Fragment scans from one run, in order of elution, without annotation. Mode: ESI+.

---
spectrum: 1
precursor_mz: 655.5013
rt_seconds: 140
peak_mz: [59.0613,184.0731,301.1420,341.3028,385.1681,487.2787,503.2583,506.3621,508.3254,524.3709,546.3538,548.3614,562.3259,562.3913,564.3553,571.4265,606.3779,655.5027]
intensity: [2,4,3,6,1,100,13,2,2,30,59,2,70,1,2,2,65,15]

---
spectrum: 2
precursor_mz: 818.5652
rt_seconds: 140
peak_mz: [184.0741,341.3049,487.2805,503.2489,506.2925,506.3586,524.3725,546.3530,562.3237,606.3616,606.3994,655.3037,655.3439,655.4215,655.4651,655.5052,655.5585,818.5593]
intensity: [2,1,18,4,2,2,15,12,16,6,6,2,1,4,1,6,2,100]

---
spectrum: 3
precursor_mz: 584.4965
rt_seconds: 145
peak_mz: [89.0598,133.0851,177.1114,184.0725,219.1735,220.1769,221.1386,283.1755,327.2008,371.2281,479.3952,496.3377,496.4211,508.3674,525.3749,526.3782,549.4501,567.4464]
intensity: [5,21,13,7,32,24,3,23,4,85,8,6,46,5,17,100,4,25]

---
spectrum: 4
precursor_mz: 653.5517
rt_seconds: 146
peak_mz: [59.0626,177.1111,184.0730,219.1741,220.1782,371.2283,508.3645,524.3726,525.3755,526.3792,567.4516,584.3959,584.4720,593.3674,636.2949,651.4599,653.5474]
intensity: [13,1,1,3,3,7,1,1,2,12,3,6,34,1,1,1,100]

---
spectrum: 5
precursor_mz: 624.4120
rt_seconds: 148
peak_mz: [59.0627,279.2314,391.3562,405.3745,435.3505,504.3151,524.3711,541.4605,542.4666,559.4739,560.4771,577.4830,578.4920,589.4717,595.2551,595.3490,595.4399,624.4140]
intensity: [16,3,5,4,6,2,3,3,3,18,10,39,4,5,2,2,78,100]

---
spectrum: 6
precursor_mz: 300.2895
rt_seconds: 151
peak_mz: [130.9387,133.0973,135.1167,149.1301,283.1672,283.1906,300.2924]
intensity: [27,4,9,21,7,29,100]

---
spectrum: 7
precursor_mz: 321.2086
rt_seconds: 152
peak_mz: [56.9642,110.9773,124.9965,130.9364,137.0893,147.1138,171.0291,187.0013,187.1441,247.2525,283.1625,283.1910,283.2629,300.2171,300.2878,300.3029,321.2130]
intensity: [12,36,10,7,13,7,7,20,16,4,5,14,39,40,97,53,100]

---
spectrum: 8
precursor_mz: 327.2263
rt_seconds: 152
peak_mz: [98.9863,149.0236,174.9954,175.1364,215.0278,250.9982,265.2675,283.1767,283.2595,300.2500,300.2855,300.3169,310.2265,310.3146,321.1889,321.2166,321.2456,327.2267]
intensity: [5,2,2,2,3,4,2,3,5,2,18,3,9,2,3,21,3,100]

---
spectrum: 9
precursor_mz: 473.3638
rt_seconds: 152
peak_mz: [59.0628,300.2919,310.2281,321.2134,327.0077,327.0712,327.0846,327.2260,327.3089,339.2219,340.2208,353.2414,357.2273,362.2374,363.3220,381.2391,381.2677,381.2905]
intensity: [9,8,4,26,3,3,5,56,3,100,5,5,8,3,5,7,5,2]

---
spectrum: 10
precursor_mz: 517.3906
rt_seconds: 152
peak_mz: [300.2927,321.1961,321.2137,321.2738,327.0694,327.2264,339.2208,357.2409,381.2137,381.2426,381.2777,381.3148,473.2108,473.2632,473.3125,473.3500,473.3842,517.3899]
intensity: [10,7,14,4,6,52,100,5,8,5,10,4,4,24,22,53,8,34]

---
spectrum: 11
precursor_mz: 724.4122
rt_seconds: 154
peak_mz: [88.1127,659.2904,722.1077,724.4113]
intensity: [16,47,1,100]

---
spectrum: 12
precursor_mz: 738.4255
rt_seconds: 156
peak_mz: [102.1278,525.1826,527.1871,528.1929,577.4875,581.2453,582.2512,583.2469,584.2546,589.3278,637.3051,638.3081,639.3216,640.3163,657.3417,659.2853,660.2905,738.4211]
intensity: [24,4,4,7,7,13,7,13,34,8,35,20,4,89,17,29,28,100]

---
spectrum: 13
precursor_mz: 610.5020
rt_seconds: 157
peak_mz: [277.2184,279.2315,295.2265,297.2429,315.2537,321.2664,323.2722,403.3533,521.4260,539.4468,557.4579,575.4670,583.4743,593.4777,601.3294,601.4045,601.4899,610.5077]
intensity: [8,30,8,9,3,4,3,6,3,4,19,54,5,36,14,10,100,29]

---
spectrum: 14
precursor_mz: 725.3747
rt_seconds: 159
peak_mz: [88.1131,89.0718,89.1160,581.2432,618.3802,618.4803,637.3063,723.1057]
intensity: [100,5,18,4,16,91,19,6]

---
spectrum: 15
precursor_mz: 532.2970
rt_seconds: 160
peak_mz: [119.0854,120.0887,133.0642,134.0685,236.1518,263.1289,264.1316,307.1176,308.1201,397.2002,398.2053,411.1781,412.1830,473.3015,503.4119,508.3772,520.3500,520.4083]
intensity: [100,40,22,8,4,12,9,6,6,6,18,4,12,12,10,93,9,13]

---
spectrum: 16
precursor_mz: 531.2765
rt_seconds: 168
peak_mz: [119.0851,133.0637,135.0791,149.0221,235.1457,243.1019,263.1276,294.3156,301.1411,307.1152,312.3271,366.2620,391.2845,397.2005,411.1816,448.3166,466.3311,531.2745]
intensity: [56,12,2,3,3,2,8,12,3,5,4,1,3,11,7,4,31,100]

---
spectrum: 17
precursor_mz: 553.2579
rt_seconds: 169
peak_mz: [184.0726,263.1295,294.3127,307.1154,355.3207,397.2001,411.1780,419.1778,466.3307,503.4154,520.3835,521.4242,531.2748,538.3876,553.2558]
intensity: [15,2,1,1,1,3,2,3,6,1,6,1,45,76,100]

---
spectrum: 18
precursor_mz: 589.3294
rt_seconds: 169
peak_mz: [59.0624,184.0719,397.2031,419.1823,466.3295,520.3736,531.2720,538.3860,553.2579,589.3279]
intensity: [42,3,1,5,2,3,20,35,91,100]

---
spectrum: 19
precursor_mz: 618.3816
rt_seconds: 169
peak_mz: [88.1125,419.1826,466.3202,520.3698,531.2755,538.3866,553.2570,589.3306,589.4439,618.3814]
intensity: [9,2,2,1,14,20,58,100,3,13]

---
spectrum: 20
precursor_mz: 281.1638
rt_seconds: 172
peak_mz: [121.0247,121.0335,122.0324,123.0317,135.1187,149.0227,150.0254,151.0276,173.0864,205.0898,206.0918,207.0922,217.1067,220.0674,256.2605,273.1269,273.1655,281.1627]
intensity: [2,3,7,6,2,58,75,100,3,4,6,16,6,2,3,3,47,9]

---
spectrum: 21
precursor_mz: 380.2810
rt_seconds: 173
peak_mz: [60.0822,102.1281,149.0222,150.0263,151.0260,173.0866,195.1227,205.0868,206.0851,207.0907,232.0764,250.9732,251.0463,273.1524,273.1671,281.1656,281.2472,380.2846]
intensity: [5,100,18,25,33,3,6,6,5,7,13,3,7,7,27,13,5,57]

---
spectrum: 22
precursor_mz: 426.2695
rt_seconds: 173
peak_mz: [59.0596,101.0573,149.0210,150.0273,151.0265,159.0611,195.1221,205.0828,217.1400,250.0799,251.0466,273.1709,281.1281,363.3232,379.2825,380.2844,380.3493,409.2830]
intensity: [4,8,10,7,9,4,4,6,5,5,9,16,4,4,100,54,3,9]

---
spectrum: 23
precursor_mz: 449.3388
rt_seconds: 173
peak_mz: [59.0618,150.0270,151.0297,232.0748,239.1414,251.0496,273.1682,281.1620,363.3017,379.2820,380.2823,391.3632,409.2652,409.2818,426.2519,426.2942,426.3256,449.3434]
intensity: [75,5,6,6,5,10,16,11,12,100,44,5,14,6,10,21,12,35]

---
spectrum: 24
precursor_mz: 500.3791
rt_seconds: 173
peak_mz: [59.0493,175.1311,195.1213,217.1462,251.0538,273.1764,281.1614,379.2813,380.2873,409.2858,426.2592,426.2744,426.2932,449.3042,449.3521,449.3877,483.3515,500.3752]
intensity: [5,9,6,5,11,4,16,100,53,22,5,6,15,5,42,13,20,54]

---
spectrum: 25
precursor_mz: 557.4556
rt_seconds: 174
peak_mz: [131.0845,159.0785,160.0834,175.0134,184.0714,231.0795,254.1213,379.2832,380.2885,426.3045,449.3545,483.3577,484.1892,484.2118,500.3838,536.4078,540.2589,557.4550]
intensity: [2,17,8,4,4,3,3,17,7,3,8,5,4,3,9,100,69,33]

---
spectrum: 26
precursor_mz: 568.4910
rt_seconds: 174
peak_mz: [159.0778,160.0823,175.0150,231.0796,379.2838,484.1949,500.3806,515.4478,519.4013,533.4579,536.4094,539.4462,540.2606,551.4675,557.2798,557.3226,557.3547,557.4549]
intensity: [12,8,5,5,8,10,8,9,4,24,80,4,100,19,8,5,4,66]

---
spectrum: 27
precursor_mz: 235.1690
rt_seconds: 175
peak_mz: [57.0726,101.0610,123.0465,179.1072,218.1137]
intensity: [81,10,23,100,61]

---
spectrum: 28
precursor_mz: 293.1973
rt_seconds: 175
peak_mz: [135.0870,137.0950,155.0746,179.1047,218.1059,218.1184,235.1659,237.1150]
intensity: [3,4,3,29,3,3,100,11]

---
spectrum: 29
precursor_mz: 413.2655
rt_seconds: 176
peak_mz: [59.0622,247.2510,265.2535,337.2223,339.2860,352.2429,354.2538,354.2745,357.2997,365.2209,365.2588,374.2268,374.2919,374.3296,382.2465,382.2852,382.3152,413.2671]
intensity: [12,17,48,32,57,18,10,11,56,11,16,17,10,9,37,38,12,100]

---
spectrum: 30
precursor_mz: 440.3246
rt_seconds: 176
peak_mz: [175.1324,203.1267,231.1576,247.2432,265.2539,301.1449,337.2272,339.2889,354.2249,357.3006,382.2454,382.2818,396.2873,413.2700,413.3106,413.3319,423.2527,440.3293]
intensity: [10,13,13,9,21,8,13,38,8,38,15,11,8,100,7,9,7,16]

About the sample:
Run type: pooled QC
Method: QTOF positive mode
Project: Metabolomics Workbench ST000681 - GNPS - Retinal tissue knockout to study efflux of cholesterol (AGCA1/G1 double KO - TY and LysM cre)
